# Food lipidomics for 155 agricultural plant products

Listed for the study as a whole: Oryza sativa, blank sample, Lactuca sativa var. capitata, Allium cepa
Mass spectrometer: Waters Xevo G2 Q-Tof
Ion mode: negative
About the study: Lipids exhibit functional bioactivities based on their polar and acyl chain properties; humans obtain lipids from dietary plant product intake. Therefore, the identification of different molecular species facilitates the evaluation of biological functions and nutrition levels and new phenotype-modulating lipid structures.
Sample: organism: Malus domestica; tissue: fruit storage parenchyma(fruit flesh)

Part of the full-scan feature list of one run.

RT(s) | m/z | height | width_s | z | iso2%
334 | 106.041 | 1.7e2 | 6 | - | -
334 | 985.523 | 1.5e2 | 6 | - | -
334 | 857.699 | 1.4e2 | 4 | - | -
334 | 1060.736 | 1.1e2 | 4 | - | -
335 | 322.718 | 3.8e2 | 4 | - | -
335 | 899.524 | 3.4e2 | 4 | - | -
335 | 801.603 | 2.7e2 | 3 | - | -
335 | 146.878 | 2.6e2 | 3 | - | -
335 | 903.652 | 3.2e2 | 2 | - | -
335 | 142.884 | 1.9e2 | 6 | - | -
335 | 227.936 | 1.6e2 | 8 | - | -
336 | 322.712 | 3.0e2 | 6 | - | -
336 | 148.054 | 2.4e2 | 2 | - | -
336 | 133.043 | 1.2e2 | 3 | - | -
336 | 695.461 | 4.3e2 | 2 | - | -
336 | 884.569 | 3.2e2 | 2 | - | -
336 | 136.051 | 2.7e2 | 2 | - | -
336 | 867.602 | 1.2e2 | 2 | - | -
336 | 177.912 | 9.7e1 | 4 | - | -
337 | 693.450 | 3.3e2 | 1 | - | -
337 | 671.473 | 3.3e2 | 3 | - | -
337 | 889.660 | 2.2e2 | 3 | - | -
337 | 866.588 | 2.1e2 | 1 | - | -
337 | 324.715 | 1.6e2 | 9 | - | -
337 | 694.464 | 1.3e2 | 1 | - | -
337 | 180.860 | 1.2e2 | 2 | - | -
337 | 896.579 | 3.9e2 | 2 | - | -
337 | 195.811 | 2.0e2 | 5 | - | -
338 | 670.451 | 4.4e2 | 1 | - | -
338 | 655.576 | 2.8e2 | 2 | - | -
338 | 197.811 | 2.1e2 | 4 | - | -
338 | 696.467 | 4.0e2 | 1 | - | -
338 | 199.806 | 2.0e2 | 3 | - | -
338 | 751.570 | 1.4e2 | 3 | - | -
338 | 122.037 | 1.4e2 | 2 | - | -
338 | 116.026 | 1.4e2 | 2 | - | -
338 | 1260.758 | 9.8e1 | 2 | - | -
338 | 1000.643 | 4.3e2 | 2 | - | -
338 | 898.502 | 3.4e2 | 3 | - | -
338 | 144.882 | 2.5e2 | 4 | - | -
338 | 159.978 | 1.9e2 | 4 | - | -
339 | 124.056 | 1.4e2 | 3 | - | -
339 | 159.972 | 3.6e2 | 3 | - | -
339 | 876.623 | 3.5e2 | 2 | - | -
339 | 697.484 | 2.5e2 | 3 | - | -
339 | 121.040 | 2.0e2 | 3 | - | -
340 | 115.000 | 4.0e2 | 4 | - | -
340 | 320.716 | 2.6e2 | 2 | - | -
340 | 858.614 | 1.8e2 | 3 | - | -
340 | 873.619 | 1.4e2 | 2 | - | -
340 | 136.050 | 2.5e2 | 2 | - | -
340 | 255.820 | 1.6e2 | 2 | - | -
340 | 131.036 | 1.4e2 | 2 | - | -
340 | 695.467 | 4.7e2 | 3 | - | -
340 | 744.631 | 4.0e2 | 2 | - | -
340 | 107.023 | 3.0e2 | 2 | - | -
340 | 938.624 | 2.7e2 | 6 | - | -
340 | 681.639 | 2.5e2 | 2 | - | -
340 | 878.622 | 2.0e2 | 3 | - | -
340 | 300.210 | 1.2e2 | 2 | - | -
341 | 872.616 | 1.6e2 | 3 | - | -
341 | 288.749 | 9.1e1 | 2 | - | -
341 | 718.597 | 3.0e2 | 2 | - | -
341 | 696.480 | 2.0e2 | 5 | - | -
341 | 882.664 | 3.9e2 | 4 | - | -
341 | 1259.729 | 1.6e2 | 2 | - | -
341 | 144.920 | 1.2e2 | 3 | - | -
341 | 133.040 | 1.2e2 | 2 | - | -
341 | 858.634 | 1.0e2 | 2 | - | -
341 | 142.883 | 3.7e2 | 2 | - | -
341 | 904.667 | 3.4e2 | 2 | - | -
341 | 637.598 | 2.1e2 | 2 | - | -
342 | 101.932 | 4.7e2 | 2 | - | -
342 | 841.618 | 3.8e2 | 4 | - | -
342 | 1025.723 | 1.9e2 | 2 | 1 | -
342 | 898.659 | 1.3e2 | 4 | - | -
342 | 745.626 | 1.1e2 | 2 | - | -
342 | 691.441 | 4.0e2 | 2 | - | -
342 | 115.003 | 4.3e2 | 3 | - | -
342 | 137.010 | 2.2e2 | 1 | - | -
342 | 802.581 | 1.8e2 | 2 | - | -
343 | 320.719 | 2.7e2 | 3 | - | -
343 | 904.651 | 4.6e2 | 3 | - | -
343 | 716.602 | 4.6e2 | 3 | - | -
343 | 745.619 | 1.5e2 | 1 | - | -
343 | 320.717 | 3.3e2 | 4 | - | -
343 | 144.877 | 3.0e2 | 2 | - | -
343 | 1025.747 | 2.5e2 | 3 | 1 | -
343 | 134.031 | 2.3e2 | 3 | - | -
344 | 148.051 | 2.8e2 | 2 | - | -
344 | 221.903 | 1.8e2 | 3 | - | -
344 | 219.851 | 3.6e2 | 2 | - | -
344 | 693.460 | 2.6e2 | 3 | - | -
344 | 255.824 | 1.3e2 | 2 | - | -
344 | 299.207 | 2.2e2 | 3 | - | -
344 | 1032.679 | 1.7e2 | 1 | - | -
345 | 888.661 | 3.6e2 | 2 | - | -
345 | 197.805 | 3.4e2 | 3 | - | -
345 | 935.704 | 2.6e2 | 2 | - | -
345 | 824.609 | 2.4e2 | 2 | - | -
